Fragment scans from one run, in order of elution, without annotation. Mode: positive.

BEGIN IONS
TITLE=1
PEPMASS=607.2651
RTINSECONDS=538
327.225 43
328.233 10
460.224 10
461.229 14
462.234 13
533.251 100
534.256 41
535.268 81
536.268 15
579.259 11
END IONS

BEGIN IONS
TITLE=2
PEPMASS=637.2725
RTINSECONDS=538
460.238 61
485.221 77
515.222 52
516.244 54
531.237 100
536.237 51
549.240 99
550.265 69
557.438 70
565.246 57
END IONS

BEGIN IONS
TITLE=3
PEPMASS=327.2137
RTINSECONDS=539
181.025 25
186.083 26
196.103 28
233.052 35
251.116 100
252.110 33
253.134 29
263.191 26
292.887 25
296.156 25
END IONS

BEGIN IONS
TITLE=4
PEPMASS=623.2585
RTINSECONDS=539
421.245 25
463.210 31
477.220 40
478.220 21
479.269 23
537.252 20
550.252 100
551.259 80
552.266 37
605.289 23
END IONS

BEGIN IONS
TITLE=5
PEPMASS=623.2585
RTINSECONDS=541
226.955 32
341.139 24
435.212 47
477.228 28
481.755 24
550.250 100
551.262 27
552.256 30
573.301 23
621.485 27
END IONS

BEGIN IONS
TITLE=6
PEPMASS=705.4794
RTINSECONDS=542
74.107 57
156.138 56
178.123 62
226.949 74
277.216 100
288.923 57
311.205 55
363.925 99
430.910 94
693.542 56
END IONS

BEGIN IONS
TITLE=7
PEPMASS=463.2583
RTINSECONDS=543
147.028 79
151.116 71
271.139 61
385.119 63
385.232 62
395.199 63
411.749 61
419.177 68
461.294 100
461.536 63
END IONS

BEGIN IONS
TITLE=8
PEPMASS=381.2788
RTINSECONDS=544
105.072 93
111.118 73
122.097 65
133.086 69
133.107 100
144.075 64
242.867 66
295.178 66
378.329 75
379.200 87
END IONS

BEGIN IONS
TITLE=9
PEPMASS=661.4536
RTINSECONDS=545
306.897 91
309.161 84
335.255 84
369.244 100
397.271 86
501.164 80
511.213 84
560.884 80
595.355 84
611.238 87
END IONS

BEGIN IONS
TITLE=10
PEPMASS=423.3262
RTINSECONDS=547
111.080 100
146.980 95
211.058 75
213.140 82
238.923 77
288.918 90
355.151 80
383.235 85
391.122 77
421.213 82
END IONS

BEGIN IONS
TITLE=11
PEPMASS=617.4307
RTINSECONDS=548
158.962 98
174.027 60
568.039 67
583.363 65
597.384 66
609.866 60
614.289 63
614.350 100
615.377 79
615.581 69
END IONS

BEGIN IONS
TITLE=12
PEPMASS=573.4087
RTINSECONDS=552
158.966 95
276.083 76
345.161 85
551.672 100
553.344 76
553.684 79
554.012 82
554.593 97
558.674 85
570.363 95
END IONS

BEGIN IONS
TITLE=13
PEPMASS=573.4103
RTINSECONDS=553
158.961 36
208.866 36
354.925 37
508.830 41
553.335 78
553.683 38
554.012 84
554.346 35
554.609 44
571.322 100
END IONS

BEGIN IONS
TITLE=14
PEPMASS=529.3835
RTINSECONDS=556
119.085 71
158.969 61
188.103 72
310.887 61
393.204 61
486.364 100
497.258 58
509.322 63
514.975 61
526.295 78
END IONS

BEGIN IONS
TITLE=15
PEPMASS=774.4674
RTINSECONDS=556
158.963 33
160.107 32
226.944 44
362.920 45
378.208 31
430.939 37
554.832 33
771.487 95
772.019 77
772.518 100
END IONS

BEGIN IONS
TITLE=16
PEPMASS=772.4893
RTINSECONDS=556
226.948 100
362.148 39
362.926 61
469.927 39
634.880 68
647.431 41
647.522 38
757.863 47
763.500 40
772.490 68
END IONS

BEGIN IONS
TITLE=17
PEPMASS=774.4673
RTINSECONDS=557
226.952 43
288.918 17
430.920 19
466.528 18
523.589 19
567.428 16
634.874 17
771.487 32
772.024 84
772.524 100
END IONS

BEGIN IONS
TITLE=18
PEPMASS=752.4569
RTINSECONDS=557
181.046 46
199.130 44
285.189 41
413.320 40
555.175 40
613.926 47
742.020 52
750.000 69
750.521 100
750.660 41
END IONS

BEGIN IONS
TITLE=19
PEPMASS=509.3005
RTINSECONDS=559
188.100 39
210.112 33
221.109 33
314.252 50
325.187 39
417.893 33
473.689 35
502.005 34
507.326 100
507.661 33
END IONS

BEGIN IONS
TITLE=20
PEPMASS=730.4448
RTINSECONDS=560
211.124 11
254.139 11
265.167 13
297.328 20
307.260 12
592.812 10
719.973 16
727.461 46
727.998 100
728.496 95
END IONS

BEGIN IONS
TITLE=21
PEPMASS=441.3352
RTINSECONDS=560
121.100 55
147.112 56
226.948 56
252.137 69
269.907 63
376.302 79
400.238 58
401.262 75
432.879 60
433.803 100
END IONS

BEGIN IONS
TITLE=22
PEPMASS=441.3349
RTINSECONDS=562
171.119 59
299.166 68
352.816 67
358.016 59
371.161 59
372.170 59
398.261 100
438.242 68
438.304 60
439.323 81
END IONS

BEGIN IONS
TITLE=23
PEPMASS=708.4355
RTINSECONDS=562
144.077 22
162.016 20
300.007 22
331.223 20
482.265 25
515.544 21
705.977 94
706.070 21
706.366 26
706.486 100
END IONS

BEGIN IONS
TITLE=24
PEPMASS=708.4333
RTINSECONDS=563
144.075 96
221.134 33
265.160 34
298.674 35
308.222 37
471.312 40
664.440 38
697.962 33
705.980 79
706.481 100
END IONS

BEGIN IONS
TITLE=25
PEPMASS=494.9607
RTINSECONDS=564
242.280 100
243.294 57
254.148 54
266.238 51
270.311 83
346.796 59
407.232 52
460.751 58
490.274 51
492.553 78
END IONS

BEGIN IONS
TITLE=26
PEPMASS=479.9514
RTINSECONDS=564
210.127 100
233.124 90
235.790 75
242.286 75
263.937 73
298.165 70
324.132 79
342.366 76
417.286 76
478.302 84
END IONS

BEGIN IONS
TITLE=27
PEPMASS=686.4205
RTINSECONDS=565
133.081 32
166.085 31
226.945 35
243.150 29
347.290 29
612.265 31
678.220 30
683.437 84
683.962 38
684.460 100
END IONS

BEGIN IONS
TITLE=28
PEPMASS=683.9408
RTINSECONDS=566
102.069 74
133.083 84
144.079 59
177.112 100
252.248 68
298.678 64
379.913 63
460.312 59
620.571 66
675.450 86
END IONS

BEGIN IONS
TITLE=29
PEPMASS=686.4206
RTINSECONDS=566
226.953 6
234.067 5
377.210 5
675.467 7
675.973 5
678.423 5
683.438 24
683.752 5
683.969 100
684.469 58
END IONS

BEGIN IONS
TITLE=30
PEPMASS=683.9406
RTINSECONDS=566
145.082 59
146.088 66
177.113 60
377.210 92
399.208 60
421.238 100
602.499 69
606.149 61
681.111 59
681.497 96
END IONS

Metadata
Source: Cyanobacteria
Acquired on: maXis
Preparation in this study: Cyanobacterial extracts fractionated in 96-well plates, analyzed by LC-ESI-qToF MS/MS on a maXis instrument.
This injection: method: LC-ESI-qToF MS/MS, maXis
Title: Cyanobacteria
